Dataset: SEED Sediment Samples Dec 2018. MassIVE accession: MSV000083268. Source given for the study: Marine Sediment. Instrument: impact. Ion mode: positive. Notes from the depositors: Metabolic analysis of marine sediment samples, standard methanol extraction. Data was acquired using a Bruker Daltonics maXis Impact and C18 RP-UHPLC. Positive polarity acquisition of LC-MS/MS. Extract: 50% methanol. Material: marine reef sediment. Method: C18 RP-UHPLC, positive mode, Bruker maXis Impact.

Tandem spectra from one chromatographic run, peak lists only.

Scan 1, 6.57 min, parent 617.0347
• 269.9361 : 6
• 289.9460 : 6
• 307.2624 : 12
• 331.9539 : 10
• 351.9633 : 11
• 352.9445 : 6
• 353.9565 : 8
• 393.9718 : 22
• 413.9770 : 15
• 415.9734 : 10
• 455.9904 : 18
• 457.9856 : 6
• 475.9938 : 18
• 477.9908 : 28
• 540.0076 : 100
• 558.0189 : 21
• 572.6654 : 6
• 617.0326 : 87

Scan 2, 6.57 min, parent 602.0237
• 133.0856 : 4
• 200.9525 : 3
• 251.0811 : 2
• 307.2639 : 11
• 557.9948 : 6
• 558.3317 : 3
• 569.3152 : 4
• 600.3598 : 6
• 602.0227 : 100

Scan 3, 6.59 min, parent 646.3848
• 89.0608 : 7
• 307.2634 : 11
• 308.2643 : 6
• 371.1674 : 5
• 602.0253 : 11
• 602.3528 : 14
• 602.6903 : 6
• 644.0145 : 10
• 644.3771 : 6
• 644.6336 : 4
• 646.3849 : 100

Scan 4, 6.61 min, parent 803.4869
• 158.9683 : 5
• 177.1106 : 4
• 213.1873 : 4
• 307.2591 : 11
• 371.1646 : 5
• 737.4584 : 5
• 738.4595 : 5
• 800.4926 : 5
• 803.4869 : 100

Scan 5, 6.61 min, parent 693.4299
• 137.1310 : 77
• 158.9635 : 70
• 216.9223 : 68
• 226.9509 : 73
• 315.1963 : 81
• 371.1646 : 100
• 690.0624 : 74
• 690.4172 : 75

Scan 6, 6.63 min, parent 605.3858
• 80.9461 : 5
• 128.9542 : 7
• 200.9513 : 8
• 262.9224 : 7
• 603.3535 : 6
• 605.3870 : 100

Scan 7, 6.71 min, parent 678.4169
• 89.0587 : 1
• 133.0843 : 2
• 200.9513 : 1
• 307.2625 : 4
• 308.2654 : 1
• 343.2216 : 1
• 612.3824 : 1
• 612.8788 : 1
• 621.3646 : 1
• 621.8582 : 1
• 675.9106 : 1
• 678.4161 : 100

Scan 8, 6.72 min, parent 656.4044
• 133.0880 : 1
• 307.2634 : 6
• 308.2668 : 2
• 343.2204 : 1
• 590.3664 : 1
• 590.8672 : 1
• 599.3519 : 1
• 653.3875 : 1
• 653.8892 : 1
• 656.4029 : 100

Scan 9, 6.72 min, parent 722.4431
• 95.0865 : 2
• 307.2636 : 6
• 343.2223 : 9
• 656.4053 : 20
• 656.9077 : 18
• 657.4003 : 7
• 719.4344 : 3
• 722.4424 : 100

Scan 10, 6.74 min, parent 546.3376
• 81.0710 : 1
• 89.0575 : 1
• 95.0864 : 1
• 133.0864 : 1
• 307.2632 : 6
• 308.2645 : 1
• 489.2844 : 1
• 489.7842 : 1
• 543.3282 : 1
• 543.8289 : 1
• 546.3368 : 100

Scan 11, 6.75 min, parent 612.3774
• 89.0601 : 1
• 133.0878 : 2
• 144.0775 : 1
• 177.1156 : 1
• 200.9524 : 1
• 307.2642 : 6
• 343.2256 : 1
• 463.2442 : 1
• 546.3352 : 3
• 546.8375 : 3
• 547.3311 : 1
• 555.3367 : 1
• 609.3612 : 1
• 612.3774 : 100

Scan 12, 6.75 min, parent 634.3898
• 89.0600 : 4
• 95.0863 : 1
• 133.0894 : 1
• 195.1258 : 1
• 226.9525 : 1
• 307.2642 : 8
• 308.2719 : 2
• 371.1636 : 1
• 568.3470 : 3
• 568.8459 : 2
• 613.3463 : 1
• 632.3813 : 1
• 634.3903 : 100

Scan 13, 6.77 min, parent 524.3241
• 81.0701 : 2
• 95.0843 : 2
• 149.1311 : 3
• 307.2665 : 5
• 308.2661 : 3
• 309.2688 : 2
• 503.9695 : 2
• 504.2976 : 2
• 507.2780 : 2
• 524.3248 : 100

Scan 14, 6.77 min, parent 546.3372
• 95.0887 : 1
• 107.0860 : 2
• 307.2635 : 9
• 308.2664 : 3
• 529.3311 : 2
• 543.3691 : 4
• 544.3751 : 1
• 546.3364 : 100

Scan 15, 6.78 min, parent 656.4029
• 89.0594 : 1
• 133.0852 : 1
• 245.2265 : 1
• 307.2642 : 4
• 308.2709 : 1
• 309.2701 : 1
• 414.1899 : 1
• 590.3608 : 2
• 590.8618 : 1
• 591.3735 : 1
• 653.3997 : 1
• 656.4031 : 100

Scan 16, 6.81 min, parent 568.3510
• 158.9639 : 2
• 226.9517 : 2
• 307.2616 : 3
• 497.3434 : 1
• 565.8386 : 1
• 568.3503 : 100

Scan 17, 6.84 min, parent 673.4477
• 200.9505 : 1
• 227.2005 : 3
• 262.9227 : 1
• 330.9078 : 1
• 607.3634 : 2
• 607.8824 : 1
• 670.4102 : 1
• 673.4477 : 100

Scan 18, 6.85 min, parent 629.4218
• 133.0871 : 1
• 227.1994 : 18
• 228.2079 : 2
• 563.3436 : 1
• 629.4201 : 100

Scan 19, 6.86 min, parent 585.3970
• 89.0608 : 6
• 133.0865 : 10
• 227.1999 : 100
• 228.2042 : 16
• 519.3182 : 6
• 558.0161 : 9
• 582.3405 : 13

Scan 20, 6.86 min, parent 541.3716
• 89.0606 : 4
• 200.9529 : 4
• 227.2009 : 100
• 228.2051 : 15

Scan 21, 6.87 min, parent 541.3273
• 89.0607 : 1
• 133.0864 : 1
• 227.2006 : 11
• 228.2036 : 2
• 541.3270 : 100

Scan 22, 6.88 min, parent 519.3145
• 89.0606 : 1
• 227.2006 : 12
• 228.2041 : 2
• 519.3136 : 100

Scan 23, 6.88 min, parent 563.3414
• 133.0860 : 1
• 227.2007 : 8
• 228.2067 : 2
• 475.2839 : 1
• 497.3015 : 7
• 497.8040 : 3
• 498.3048 : 1
• 560.3332 : 1
• 561.3921 : 1
• 563.3410 : 100

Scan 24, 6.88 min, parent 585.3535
• 133.0862 : 1
• 227.2010 : 6
• 228.2009 : 1
• 251.0822 : 1
• 475.2898 : 5
• 475.7847 : 2
• 483.2648 : 1
• 497.3041 : 2
• 519.3145 : 20
• 519.8162 : 13
• 520.3195 : 2
• 558.0129 : 1
• 585.3519 : 100

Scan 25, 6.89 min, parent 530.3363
• 89.0598 : 3
• 227.2009 : 65
• 228.2034 : 10
• 233.0726 : 3
• 333.1878 : 5
• 475.2931 : 2
• 475.7886 : 3
• 497.3011 : 100
• 497.8031 : 49
• 498.3047 : 17
• 498.8063 : 5
• 505.2834 : 3
• 505.7784 : 2

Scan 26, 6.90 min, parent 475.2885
• 89.0602 : 1
• 133.0864 : 1
• 227.2007 : 21
• 228.2043 : 4
• 472.2781 : 1
• 472.7797 : 1
• 475.2875 : 100

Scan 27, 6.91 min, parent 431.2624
• 89.0603 : 6
• 133.0863 : 3
• 152.0594 : 2
• 161.0654 : 2
• 174.0721 : 4
• 196.0861 : 3
• 218.0990 : 2
• 227.2008 : 100
• 228.2038 : 14
• 233.0712 : 3
• 277.0975 : 2
• 428.2543 : 5
• 428.7538 : 4
• 431.2610 : 100

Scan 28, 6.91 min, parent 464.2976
• 89.0600 : 4
• 109.1007 : 3
• 133.0858 : 2
• 177.1113 : 2
• 227.2005 : 100
• 228.2038 : 19
• 229.2058 : 3
• 277.0963 : 4
• 333.1880 : 3
• 377.2154 : 3
• 431.2591 : 9
• 431.7580 : 3

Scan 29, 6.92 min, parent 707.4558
• 707.4565 : 100
• 707.8119 : 1
• 707.9043 : 1

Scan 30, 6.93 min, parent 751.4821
• 751.4825 : 100
• 751.8486 : 1

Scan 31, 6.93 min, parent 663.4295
• 663.4306 : 100
• 663.7740 : 1
• 663.8644 : 1

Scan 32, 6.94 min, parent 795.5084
• 663.4296 : 1
• 795.5090 : 100

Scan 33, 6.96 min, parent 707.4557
• 707.4550 : 100

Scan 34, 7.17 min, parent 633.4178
• 158.9648 : 4
• 226.9544 : 13
• 633.4183 : 100

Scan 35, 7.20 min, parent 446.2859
• 443.2892 : 10
• 443.3258 : 12
• 444.3012 : 11
• 446.2847 : 100

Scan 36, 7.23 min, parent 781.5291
• 140.0679 : 2
• 158.9636 : 2
• 200.9518 : 2
• 216.9253 : 2
• 226.9534 : 2
• 264.9303 : 2
• 276.2301 : 3
• 326.9099 : 2
• 738.0927 : 3
• 738.7740 : 2
• 781.5296 : 100

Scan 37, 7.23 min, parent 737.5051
• 200.9496 : 1
• 216.9246 : 1
• 226.9515 : 2
• 694.0657 : 1
• 737.5040 : 100

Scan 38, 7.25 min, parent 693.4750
• 90.9792 : 1
• 128.9544 : 1
• 158.9631 : 2
• 226.9497 : 2
• 307.2631 : 2
• 308.2681 : 1
• 437.1909 : 1
• 650.7195 : 1
• 668.4065 : 1
• 691.8991 : 1
• 693.4773 : 100

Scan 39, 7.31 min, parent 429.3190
• 90.9799 : 1
• 158.9633 : 1
• 311.2949 : 27
• 312.2973 : 6
• 313.2955 : 1
• 429.3188 : 100

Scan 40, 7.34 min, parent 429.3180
• 91.9840 : 5
• 158.9649 : 7
• 311.2947 : 100
• 312.2984 : 19
• 429.3156 : 33

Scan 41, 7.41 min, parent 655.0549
• 200.9537 : 11
• 226.9537 : 9
• 307.2601 : 7
• 611.0203 : 7
• 652.3985 : 9
• 653.3978 : 7
• 655.0540 : 100

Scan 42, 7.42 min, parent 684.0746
• 133.0870 : 8
• 200.9509 : 8
• 216.9284 : 11
• 226.9522 : 10
• 278.8954 : 8
• 307.2647 : 10
• 640.0405 : 20
• 640.3824 : 24
• 641.0468 : 9
• 651.3860 : 10
• 681.4031 : 7
• 684.0706 : 100

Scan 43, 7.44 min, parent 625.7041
• 331.9542 : 3
• 351.9557 : 2
• 393.9737 : 4
• 413.9762 : 4
• 415.9739 : 5
• 455.9852 : 4
• 475.9955 : 6
• 476.9951 : 3
• 477.9897 : 9
• 478.9920 : 3
• 540.0052 : 16
• 541.0089 : 9
• 558.0149 : 7
• 559.0200 : 3
• 622.0296 : 100
• 623.0320 : 86
• 624.0314 : 15
• 625.7042 : 21

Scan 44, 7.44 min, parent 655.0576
• 216.9282 : 4
• 227.1996 : 4
• 262.9287 : 4
• 561.2988 : 4
• 610.6937 : 21
• 611.0270 : 15
• 611.3593 : 9
• 624.3675 : 4
• 640.0400 : 4
• 655.0529 : 100

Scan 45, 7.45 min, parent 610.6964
• 200.9535 : 18
• 226.9571 : 3
• 307.2625 : 7
• 437.2346 : 2
• 567.3307 : 3
• 569.3110 : 4
• 580.3484 : 3
• 607.3814 : 5
• 607.8835 : 3
• 608.3983 : 3
• 608.8972 : 3
• 610.6933 : 100

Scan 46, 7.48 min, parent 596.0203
• 89.0633 : 2
• 133.0843 : 2
• 137.1315 : 2
• 200.9520 : 7
• 307.2600 : 4
• 319.2221 : 2
• 551.9949 : 6
• 552.3278 : 3
• 558.8384 : 3
• 559.3447 : 2
• 563.3569 : 3
• 596.0183 : 100

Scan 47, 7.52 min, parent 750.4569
• 133.0846 : 3
• 140.0689 : 1
• 158.9632 : 1
• 177.1134 : 1
• 200.9537 : 1
• 216.9223 : 1
• 226.9509 : 1
• 307.2630 : 6
• 308.2679 : 1
• 684.4131 : 2
• 684.9255 : 1
• 725.4384 : 1
• 747.4928 : 1
• 747.9501 : 1
• 750.4550 : 100

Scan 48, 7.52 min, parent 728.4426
• 89.0599 : 1
• 121.0993 : 1
• 133.0874 : 2
• 177.1105 : 1
• 307.2644 : 4
• 309.2828 : 1
• 662.4021 : 1
• 662.8956 : 1
• 680.0679 : 1
• 692.9131 : 1
• 709.4274 : 1
• 710.0914 : 1
• 728.4426 : 100

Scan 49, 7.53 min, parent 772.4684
• 133.0853 : 1
• 158.9629 : 1
• 226.9504 : 2
• 307.2631 : 3
• 308.2674 : 1
• 362.9250 : 1
• 498.8521 : 1
• 706.4354 : 2
• 706.9327 : 2
• 707.4246 : 1
• 707.9391 : 1
• 768.7861 : 1
• 769.1196 : 1
• 769.9612 : 1
• 772.4670 : 100

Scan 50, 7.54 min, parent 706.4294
• 89.0611 : 1
• 95.0844 : 1
• 133.0877 : 1
• 158.9683 : 1
• 174.9500 : 1
• 177.1114 : 1
• 226.9525 : 2
• 232.9079 : 1
• 307.2620 : 4
• 308.2640 : 1
• 309.2683 : 1
• 322.8799 : 1
• 640.3857 : 1
• 644.0211 : 1
• 680.7289 : 1
• 706.4283 : 100

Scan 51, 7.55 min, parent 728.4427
• 89.0598 : 1
• 90.9777 : 1
• 128.9492 : 1
• 134.9042 : 1
• 141.0912 : 1
• 158.9648 : 1
• 177.1112 : 1
• 200.9521 : 1
• 221.1401 : 1
• 255.2296 : 1
• 307.2623 : 2
• 662.4078 : 2
• 662.9085 : 2
• 663.4069 : 1
• 728.4410 : 100

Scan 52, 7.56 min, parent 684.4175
• 133.0892 : 1
• 200.9545 : 1
• 216.9232 : 2
• 226.9476 : 1
• 307.2637 : 4
• 507.2785 : 2
• 666.0536 : 1
• 684.4157 : 100

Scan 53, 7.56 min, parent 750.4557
• 90.9777 : 2
• 200.9506 : 4
• 216.9248 : 4
• 226.9516 : 8
• 307.2629 : 2
• 507.2703 : 6
• 684.4177 : 9
• 684.9172 : 11
• 685.4190 : 2
• 750.4549 : 100

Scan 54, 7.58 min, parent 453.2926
• 90.9769 : 2
• 450.2853 : 2
• 453.2931 : 100

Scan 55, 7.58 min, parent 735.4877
• 128.9538 : 1
• 158.9656 : 1
• 200.9521 : 3
• 206.9130 : 1
• 216.9219 : 1
• 305.2422 : 2
• 706.4251 : 3
• 706.9311 : 2
• 732.4897 : 1
• 733.4449 : 1
• 735.4861 : 100

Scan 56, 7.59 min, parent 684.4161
• 90.9773 : 3
• 133.0878 : 6
• 200.9505 : 3
• 216.9234 : 7
• 218.9158 : 3
• 226.9485 : 7
• 255.2324 : 23
• 256.2335 : 5
• 280.8943 : 3
• 307.2624 : 4
• 370.9086 : 3
• 618.3720 : 5
• 619.3906 : 4
• 684.4142 : 100

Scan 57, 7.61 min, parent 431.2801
• 80.9492 : 5
• 90.9767 : 7
• 158.9640 : 8
• 311.2897 : 4
• 431.2808 : 100

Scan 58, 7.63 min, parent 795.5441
• 728.9402 : 1
• 795.5438 : 100

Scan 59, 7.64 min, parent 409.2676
• 135.0013 : 43
• 409.2675 : 100

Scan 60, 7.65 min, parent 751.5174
• 750.4590 : 1
• 750.9553 : 1
• 751.5184 : 100

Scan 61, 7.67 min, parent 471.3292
• 158.9644 : 1
• 200.9543 : 1
• 468.3358 : 12
• 469.3405 : 3
• 471.3307 : 100

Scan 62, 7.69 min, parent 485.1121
• 128.9510 : 6
• 485.1115 : 100

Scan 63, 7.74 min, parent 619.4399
• 269.9367 : 1
• 289.9429 : 1
• 331.9556 : 1
• 351.9618 : 1
• 393.9712 : 2
• 413.9788 : 2
• 415.9739 : 2
• 455.9879 : 2
• 457.9833 : 1
• 475.9934 : 3
• 477.9882 : 5
• 540.0050 : 13
• 541.0092 : 1
• 558.0155 : 4
• 619.4391 : 100

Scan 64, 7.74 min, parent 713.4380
• 158.9616 : 2
• 200.9543 : 2
• 283.2534 : 2
• 307.2614 : 2
• 519.2601 : 3
• 711.4576 : 6
• 713.4352 : 100

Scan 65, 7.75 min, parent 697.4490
• 90.9774 : 2
• 158.9635 : 2
• 218.9216 : 5
• 226.9521 : 6
• 264.9284 : 2
• 281.2468 : 2
• 283.2652 : 2
• 626.0489 : 2
• 655.3903 : 4
• 669.4086 : 4
• 669.9073 : 3
• 693.4374 : 2
• 694.4308 : 44
• 694.9290 : 30
• 695.4338 : 12
• 695.9329 : 7
• 697.4484 : 100

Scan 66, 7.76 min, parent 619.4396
• 289.9445 : 2
• 331.9536 : 4
• 351.9604 : 3
• 353.9565 : 2
• 393.9691 : 8
• 395.9661 : 2
• 413.9753 : 5
• 415.9731 : 5
• 455.9878 : 7
• 457.9832 : 2
• 475.9940 : 7
• 477.9897 : 14
• 540.0056 : 33
• 541.0067 : 2
• 558.0159 : 11
• 596.6872 : 2
• 597.0257 : 1
• 619.4391 : 100

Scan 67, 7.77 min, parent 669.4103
• 95.0878 : 1
• 200.9497 : 2
• 226.9507 : 1
• 264.9289 : 1
• 307.2611 : 2
• 626.2114 : 1
• 626.3735 : 1
• 669.4103 : 100

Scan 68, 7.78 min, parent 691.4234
• 158.9667 : 7
• 200.9506 : 8
• 216.9218 : 11
• 226.9556 : 31
• 304.9074 : 6
• 307.2659 : 6
• 352.8915 : 6
• 437.1953 : 24
• 439.1900 : 7
• 625.3838 : 36
• 625.8837 : 20
• 626.3863 : 6
• 691.4225 : 100

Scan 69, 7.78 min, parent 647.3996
• 307.2653 : 1
• 647.3977 : 100

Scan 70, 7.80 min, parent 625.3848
• 331.9537 : 2
• 393.9708 : 3
• 413.9768 : 2
• 475.9924 : 3
• 477.9886 : 5
• 540.0048 : 12
• 541.0104 : 3
• 558.0178 : 4
• 622.0289 : 100
• 623.0316 : 25
• 625.3839 : 49

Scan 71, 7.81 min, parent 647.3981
• 581.3553 : 39
• 581.8587 : 20
• 582.3562 : 9
• 644.0081 : 4
• 647.3973 : 100

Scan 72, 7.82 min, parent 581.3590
• 307.2647 : 2
• 581.3588 : 100

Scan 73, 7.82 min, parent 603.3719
• 200.9521 : 1
• 216.9254 : 1
• 307.2629 : 2
• 308.2646 : 1
• 538.3386 : 1
• 603.3712 : 100

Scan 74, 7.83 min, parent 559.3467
• 307.2634 : 2
• 559.3453 : 100
